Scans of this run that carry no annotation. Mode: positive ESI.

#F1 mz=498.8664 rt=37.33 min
TOP, > 50 % | 169.0260 / 227.2004
HIGH, 15–50 % | 151.0155 / 157.1223 / 175.1329 / 213.0528 / 228.2038 / 256.2632 / 257.0782 / 283.2626
MID, 4–15 % | 177.1120 / 199.1686 / 233.1744 / 497.2784

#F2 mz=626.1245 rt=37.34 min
TOP, > 50 % | 171.1379 / 199.1692 / 227.2004
HIGH, 15–50 % | 133.0860 / 151.0154 / 169.0260 / 175.1329 / 299.0615
MID, 4–15 % | 142.0508 / 157.1224 / 177.1122 / 200.1728 / 213.0525 / 257.0786

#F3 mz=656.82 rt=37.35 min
TOP, > 50 % | 175.1329 / 227.2004 / 299.0613
HIGH, 15–50 % | 157.1223 / 233.1744 / 267.1223 / 283.2630 / 284.2665 / 300.0619 / 525.1802 / 581.2426 / 582.2457
MID, 4–15 % | 228.2038 / 526.1851

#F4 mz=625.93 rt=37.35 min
TOP, > 50 % | 171.1379 / 199.1692 / 227.2003
HIGH, 15–50 % | 133.0860 / 151.0154 / 169.0260 / 175.1329 / 200.1728 / 299.0613
MID, 4–15 % | 157.1223 / 172.1412 / 177.1120 / 213.0522 / 257.0783

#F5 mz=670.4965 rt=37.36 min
TOP, > 50 % | 283.2627
HIGH, 15–50 % | 171.1378 / 199.1691 / 227.2003 / 284.2663 / 299.0613
MID, 4–15 % | 157.1225 / 169.0254 / 175.1328 / 255.2312 / 256.2632 / 285.0088 / 300.0621 / 355.0686

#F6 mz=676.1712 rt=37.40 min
TOP, > 50 % | 175.1329
HIGH, 15–50 % | 157.1223 / 233.1743 / 267.1226 / 299.0614 / 323.1858
MID, 4–15 % | 151.0155 / 176.1364 / 291.2160 / 300.0613 / 307.2622 / 309.2261 / 505.3326 / 621.4152

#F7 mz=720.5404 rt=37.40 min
TOP, > 50 % | 175.1329 / 299.0614
HIGH, 15–50 % | 157.1222 / 233.1745 / 300.0620 / 301.0595 / 307.2627 / 309.2785 / 704.6031
MID, 4–15 % | 227.2005 / 256.2629 / 285.0083 / 505.3336 / 621.4186

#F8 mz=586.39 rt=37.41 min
TOP, > 50 % | 227.2003
HIGH, 15–50 % | 124.9999 / 133.0860 / 169.0259 / 175.1329 / 228.2039 / 256.2633 / 299.0614
MID, 4–15 % | 151.0154 / 157.1221 / 177.1121 / 213.0526 / 300.0618 / 307.2624

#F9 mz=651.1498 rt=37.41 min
TOP, > 50 % | 199.1692 / 283.2628
HIGH, 15–50 % | 171.1379
MID, 4–15 % | 151.0155 / 157.1221 / 169.0258 / 172.1409 / 175.1329 / 200.1723 / 233.1745 / 299.0610 / 456.4403 / 632.5456 / 633.5484

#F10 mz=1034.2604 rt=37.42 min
TOP, > 50 % | 256.2631
HIGH, 15–50 % | 157.1222 / 175.1328 / 233.1742 / 257.2666
MID, 4–15 % | 149.0232 / 159.1381 / 173.0594 / 176.1360 / 299.0618 / 300.0620 / 399.3601 / 428.3884 / 455.3979

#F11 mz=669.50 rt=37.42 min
TOP, > 50 % | 283.2627
HIGH, 15–50 % | 171.1378 / 199.1691 / 284.2659
MID, 4–15 % | 157.1222 / 172.1410 / 175.1328 / 200.1724 / 233.1744 / 299.0612

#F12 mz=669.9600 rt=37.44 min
TOP, > 50 % | 283.2628
HIGH, 15–50 % | 171.1379 / 199.1692 / 284.2661
MID, 4–15 % | 172.1413 / 175.1329 / 200.1727 / 227.2004 / 233.1744
LOW, ≤ 4 % | 157.1222 / 299.0619

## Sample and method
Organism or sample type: Theonella swinhoei
Mass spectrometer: Q Exactive
Preparation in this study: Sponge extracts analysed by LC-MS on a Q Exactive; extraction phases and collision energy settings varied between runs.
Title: Theonella swinhoei (white chemotype)
